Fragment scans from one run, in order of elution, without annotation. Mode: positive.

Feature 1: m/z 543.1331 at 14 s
strong (>30%): 365.1065 543.1315
medium (5-30%): 118.0868 366.1089 540.2282 541.2262
weak (<5%): 248.1183 297.1459 360.1656 378.1740 381.0814 522.2206 523.2211 541.1765

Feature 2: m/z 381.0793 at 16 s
strong (>30%): 118.0858
medium (5-30%): 126.0905 136.0620 198.1112 216.1221 217.0668 217.1259 347.1005 360.1650 361.1662 378.1778 379.1320 379.1763 381.0781

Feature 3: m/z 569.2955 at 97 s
strong (>30%): 323.1974
medium (5-30%): 164.1074 196.1342 210.1144 212.1289 230.1401 245.1873 324.2015 353.2107 371.2202 389.2306 392.1921 533.2693
weak (<5%): 325.2050

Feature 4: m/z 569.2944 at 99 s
strong (>30%): 323.1978
medium (5-30%): 164.1060 196.1347 210.1126 212.1296 230.1394 245.1869 324.2011 353.2087 371.2208 389.2298 392.1971 533.2696 551.2820

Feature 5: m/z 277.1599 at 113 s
strong (>30%): 110.0720
medium (5-30%): 86.0988 103.0541 143.1176 166.0606 207.0884 228.1036 253.0933
weak (<5%): 83.0612 114.0541 178.1334 182.0961 223.1597 252.1080

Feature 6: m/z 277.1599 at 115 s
strong (>30%): 110.0720
medium (5-30%): 83.0627 86.0976 111.0730 138.0663 143.1169 166.0609 207.0876 251.1538 252.1098 253.0922
weak (<5%): 172.1134 178.1343 218.1170

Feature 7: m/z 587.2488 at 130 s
strong (>30%): 341.1523 389.1729
medium (5-30%): 198.0934 247.1232 263.1377 264.1289 342.1534 371.1597 407.1828 426.1802 551.2244 552.2321 558.0186 569.2355

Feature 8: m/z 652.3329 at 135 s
strong (>30%): 263.1769 291.1727 293.1873 406.2366 407.1619 473.2521
medium (5-30%): 292.1769 311.1992 321.1844 329.2113 378.1780 407.2419 408.2124 436.2414

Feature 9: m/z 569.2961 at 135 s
strong (>30%): 323.1994
medium (5-30%): 164.1090 196.1345 197.1358 212.1294 230.1408 245.1872 277.1913 324.2000 353.2093 371.2202 372.2230 389.2285 533.2725

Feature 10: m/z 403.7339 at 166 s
strong (>30%): 86.0983 110.0725 131.1191 155.0937 230.1397 235.1203 363.1821
medium (5-30%): 166.0636 207.1267 208.1018 214.1571 242.1521 266.1278 323.1988

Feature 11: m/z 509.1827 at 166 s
strong (>30%): 311.1046 329.1161 347.1267
medium (5-30%): 211.0878 239.0837 283.1116 293.0946 301.1212 312.1107 330.1210 348.1294 509.1809
weak (<5%): 221.0737 294.0971

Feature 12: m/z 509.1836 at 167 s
strong (>30%): 311.1074 329.1171 347.1279
medium (5-30%): 211.0881 239.0845 265.1015 275.0831 283.1097 293.0962 301.1225 312.1090 330.1204 348.1323 509.1870

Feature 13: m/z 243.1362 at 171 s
strong (>30%): 84.0460 86.0983
medium (5-30%): 132.1033 197.1318
weak (<5%): 70.0648 87.1023 129.1077 141.0659 152.1103 153.1013

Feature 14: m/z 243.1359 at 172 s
strong (>30%): 84.0458 86.0978
medium (5-30%): 132.1038 197.1302
weak (<5%): 70.0672 85.0481 87.1012 110.0702 133.1096 152.1095

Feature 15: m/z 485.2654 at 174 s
strong (>30%): 132.1034 197.1303 243.1374
medium (5-30%): 84.0460 86.0980 127.0386 156.0789 158.1030 198.1323 225.1251 244.1382 306.1386 320.1583 324.1507

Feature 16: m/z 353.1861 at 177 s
strong (>30%): 175.0403 207.0672
medium (5-30%): 110.0726 119.0506 129.1111 147.0454 147.1253 176.0422 208.0683 335.1781 353.1851
weak (<5%): 136.0761 157.0414 179.0696

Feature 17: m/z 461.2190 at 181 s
strong (>30%): 235.0890 265.1003 283.1102
medium (5-30%): 202.1077 211.0888 236.0930 239.0839 260.1157 295.1013 299.1634 301.1222 321.0789 445.1643 461.2224

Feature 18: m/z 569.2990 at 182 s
strong (>30%): 323.2000
medium (5-30%): 164.1087 196.1339 210.1146 212.1301 230.1416 245.1886 324.2029 353.2117 371.2226 389.2322 533.2783
weak (<5%): 354.2137 372.2256

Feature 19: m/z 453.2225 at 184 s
strong (>30%): 157.1099 291.1669 295.0998 321.0792 372.1944 425.2229 453.2215
medium (5-30%): 131.1304 177.0566 293.0831 296.1031 322.0829 372.6966 451.2068

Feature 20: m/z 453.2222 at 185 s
strong (>30%): 157.1104 291.1669 295.1000 321.0790 372.1950 425.2238 453.2220
medium (5-30%): 131.1307 177.0570 293.0839 296.1035 322.0825 372.6964 451.2062

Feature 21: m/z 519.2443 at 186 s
strong (>30%): 276.1614 519.2441
medium (5-30%): 131.1308 145.0509 157.1100 173.0943 247.1430 265.0884 291.0688 357.1877 395.2122 438.2159 438.7168 509.2934

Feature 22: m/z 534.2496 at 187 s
strong (>30%): 291.1669 295.0996 534.2499
medium (5-30%): 85.0310 127.0401 131.1306 157.1096 292.1709 321.0793 372.1940 425.2219 451.2043 453.2223 453.7260

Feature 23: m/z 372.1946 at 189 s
strong (>30%): 131.1304 157.1100 291.1668 293.0842 295.0994 321.0792
medium (5-30%): 98.0617 114.1042 143.1190 267.1058 277.0885 296.1046 322.0834 372.1946

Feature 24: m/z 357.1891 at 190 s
strong (>30%): 131.1306 157.1104 263.0739 265.0888 276.1616 291.0686
medium (5-30%): 98.0615 114.1036 219.0830 237.0946 247.0773 266.0919 292.0737 357.1875

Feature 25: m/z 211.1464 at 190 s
strong (>30%): 138.1304 154.0757 211.1458
medium (5-30%): 70.0672 86.0984 98.0619 112.0277 114.0930 153.0671 155.0806 155.1559 183.1510
weak (<5%): 137.0709 194.1183

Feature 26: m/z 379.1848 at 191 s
strong (>30%): 147.1259 278.0602 291.1689 293.0846 295.0999 321.0799
medium (5-30%): 129.1055 173.1046 204.1003 263.0709 267.1051 273.1590 294.0862 379.1852

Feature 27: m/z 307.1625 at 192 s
strong (>30%): 147.1257 278.0604 293.0842 295.0995
medium (5-30%): 130.0991 173.1054 201.0569 207.0827 235.0777 263.0731 267.1044 277.0886 279.0645 294.0881

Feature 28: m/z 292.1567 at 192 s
strong (>30%): 147.1256 235.0780 247.0781 263.0732 265.0887
medium (5-30%): 130.0992 155.0938 171.0464 173.1051 207.0823 219.0826 236.0812 237.0937 264.0761

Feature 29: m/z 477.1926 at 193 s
strong (>30%): 235.0892
medium (5-30%): 171.1512 236.0925 265.1006 283.1105 445.1665
weak (<5%): 132.1030 237.0953 247.0892 266.1019 284.1155 325.1183 427.1573 446.1708

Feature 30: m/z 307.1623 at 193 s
strong (>30%): 147.1255 278.0608 293.0842 295.0995
medium (5-30%): 130.0990 173.1049 201.0579 207.0819 235.0786 263.0729 267.1038 277.0890 279.0642 294.0880

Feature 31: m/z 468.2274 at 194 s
strong (>30%): 129.1047 131.1308 157.1082 306.1727 306.6743 325.1130 351.0917 455.2371 468.2285
medium (5-30%): 86.0990 110.0719 120.0823 177.0582 285.1220

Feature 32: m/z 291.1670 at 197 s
strong (>30%): 278.0612
medium (5-30%): 114.1042 131.1310 157.1102 172.0777 198.0937 200.0732 207.0826 235.0773 263.0731 265.0887 267.1049 277.0894 279.0631

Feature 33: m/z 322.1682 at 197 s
strong (>30%): 147.1260 173.1053 177.0562 201.0568 293.0847 307.1006 308.0716
medium (5-30%): 129.1122 130.0997 145.0298 155.0946 265.0878 292.0768 309.0745

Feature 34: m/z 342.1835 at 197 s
strong (>30%): 131.1306 157.1099 263.0729 265.0892 276.1618 291.0684
medium (5-30%): 98.0621 114.1037 181.0996 211.1000 237.0936 247.0790 266.0917 292.0718

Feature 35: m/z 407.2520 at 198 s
strong (>30%): 86.0991 129.1043 143.1198 186.1280 244.1697 245.1162
medium (5-30%): 84.0826 110.0734 120.0822 136.0744 147.1154 187.1083 267.1829 331.2031

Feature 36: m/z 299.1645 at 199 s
strong (>30%): 157.1101 185.0737 211.0893 235.0800 239.0845 267.1044 278.0599 283.1106 293.0836 295.0992
medium (5-30%): 131.1311 143.0958 263.0723 279.0651

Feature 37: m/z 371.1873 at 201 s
strong (>30%): 278.0601 291.1708 293.0843 295.0995 321.0800
medium (5-30%): 145.0299 147.1256 177.0568 204.1002 267.1057 273.1596 277.0897 299.1626 371.1847

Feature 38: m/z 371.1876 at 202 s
strong (>30%): 129.1043 212.1314 278.0605 291.1699 293.0838 295.1012 321.0805 371.1884
medium (5-30%): 147.1259 177.0558 273.1599 294.0864 309.1859 322.0833

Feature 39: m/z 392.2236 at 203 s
strong (>30%): 70.0676 120.0823 136.0773 229.1572
medium (5-30%): 86.0990 110.0721 129.1057 152.0730 183.1513 188.0951 233.1327 235.1444 251.1429 309.1845

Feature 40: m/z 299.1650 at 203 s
strong (>30%): 147.1260 278.0611 293.0847 295.0998
medium (5-30%): 173.1056 201.0577 207.0821 235.0785 263.0733 265.0901 267.1056 277.0894 279.0652 294.0885

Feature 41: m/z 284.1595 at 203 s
strong (>30%): 147.1258 207.0830 235.0783 247.0780 263.0739 265.0894
medium (5-30%): 130.0992 171.0465 173.1053 219.0838 236.0822 237.0945 264.0769 266.0922

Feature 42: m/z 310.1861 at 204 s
strong (>30%): 120.0823 287.1542
medium (5-30%): 70.0672 112.0888 115.0886 121.0858 185.1045 211.1564 228.1043 245.1318 270.1292 288.1602 304.1803 305.1812

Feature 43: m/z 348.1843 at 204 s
strong (>30%): 263.0733 265.0892 291.0694
medium (5-30%): 98.0616 131.1307 157.1105 204.1007 235.0785 237.0932 247.0786 266.0931 275.1746 292.0727 348.1839

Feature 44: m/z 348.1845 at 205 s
strong (>30%): 263.0740 265.0895 291.0696
medium (5-30%): 98.0620 131.1308 157.1107 204.1004 235.0784 237.0939 247.0786 266.0926 275.1748 292.0724 348.1851

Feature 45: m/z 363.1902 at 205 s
strong (>30%): 275.1747 278.0611 293.0851 295.1006 321.0802
medium (5-30%): 131.1305 157.1102 204.1006 263.0739 267.1053 277.0894 294.0881 296.1042 363.1899

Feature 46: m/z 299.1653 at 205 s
strong (>30%): 147.1258 278.0610 293.0847 295.1001
medium (5-30%): 173.1060 211.0897 235.0798 263.0725 267.1048 277.0897 279.0638 283.1115 294.0892 296.1052

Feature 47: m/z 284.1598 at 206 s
strong (>30%): 147.1265 207.0836 235.0773 247.0786 263.0740 265.0899
medium (5-30%): 130.1001 171.0470 173.1059 179.0860 219.0834 237.0951 264.0792 266.0922

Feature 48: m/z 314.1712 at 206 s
strong (>30%): 147.1262 173.1066 201.0581 265.0891 292.0775 293.0842 307.1014 308.0720
medium (5-30%): 131.1308 237.0940 263.0743 293.0495 295.1015 309.0768

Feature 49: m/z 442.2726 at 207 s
strong (>30%): 230.1420 275.1752 291.1696 293.0846 295.1011 321.0798 357.1861 363.1901 363.6926
medium (5-30%): 157.1110 164.1100 301.1559 322.0835 425.2247

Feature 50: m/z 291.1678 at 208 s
strong (>30%): 131.1310 157.1107 278.0614
medium (5-30%): 98.0621 114.1044 201.0575 207.0831 235.0785 252.0816 263.0735 265.0891 267.1054 277.0897 279.0652

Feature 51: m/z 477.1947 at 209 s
strong (>30%): 235.0900 265.1006 445.1674
medium (5-30%): 222.0817 223.0890 236.0923 239.0863 247.0909 266.1046 276.1620 283.1128 291.1696 446.1696
weak (<5%): 211.0920

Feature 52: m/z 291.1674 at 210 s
strong (>30%): 131.1307 157.1104 278.0612
medium (5-30%): 98.0617 114.1043 201.0572 207.0832 235.0784 252.0809 263.0733 265.0888 267.1050 277.0893 279.0652

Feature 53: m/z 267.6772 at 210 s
strong (>30%): 120.0823
medium (5-30%): 103.0569 112.0892 121.0858 158.0937 175.1224 239.1530
weak (<5%): 70.0671 72.0833 91.0558 115.0865 185.0722 206.0848 229.1582

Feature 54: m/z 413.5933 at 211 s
strong (>30%): 129.1040 143.1195 186.1253 227.1057
medium (5-30%): 84.0831 86.0997 110.0736 130.0878 199.1105 204.1365 267.1863 285.1959 315.1697 340.1916

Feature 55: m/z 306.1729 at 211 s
strong (>30%): 114.1041 131.1309 157.1107 201.0565 265.0893 292.0768 293.0841
medium (5-30%): 98.0616 137.0610 211.0996 233.0624 293.0510 294.0883 295.0994

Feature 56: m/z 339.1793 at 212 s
strong (>30%): 263.0734 265.0891 291.0691
medium (5-30%): 116.0723 175.1238 186.0898 197.1320 219.0834 221.1314 235.0778 237.0948 247.0769 257.1657 283.1445

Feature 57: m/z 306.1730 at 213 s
strong (>30%): 98.0620 114.1042 131.1309 157.1104 201.0574 265.0891 292.0769 293.0842
medium (5-30%): 72.0832 233.0625 237.0930 250.0659 278.0611 293.0504

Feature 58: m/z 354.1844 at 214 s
strong (>30%): 131.1310 235.0791 263.0730 267.1052 278.0609 293.0853 295.0999 321.0805
medium (5-30%): 98.0622 157.1105 186.0885 257.1633 265.0909 277.0900

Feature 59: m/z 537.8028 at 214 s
strong (>30%): 120.0823 129.1038 219.1517 245.1167 247.1477 364.2081 370.2145 465.2858 483.2994
medium (5-30%): 155.0835 216.1376 220.1554 242.1171 386.2471

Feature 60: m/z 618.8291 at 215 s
strong (>30%): 477.9961 540.0142 558.0240
medium (5-30%): 129.1038 219.1515 331.9554 351.9642 393.9739 413.9797 415.9781 455.9920 457.9879 476.0021 541.0125

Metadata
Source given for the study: food fermentation metagenome
MS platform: maXis
Preparation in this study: Standard ethanol extraction; C18 reversed-phase UHPLC; Bruker maXis Impact QTOF, positive mode data-dependent MS/MS.
Beverage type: grain/grass
Extract: ethanol
Method: C18 UHPLC, positive mode, maXis Impact
Material: pumpkin beer home brew AS sample
Dataset: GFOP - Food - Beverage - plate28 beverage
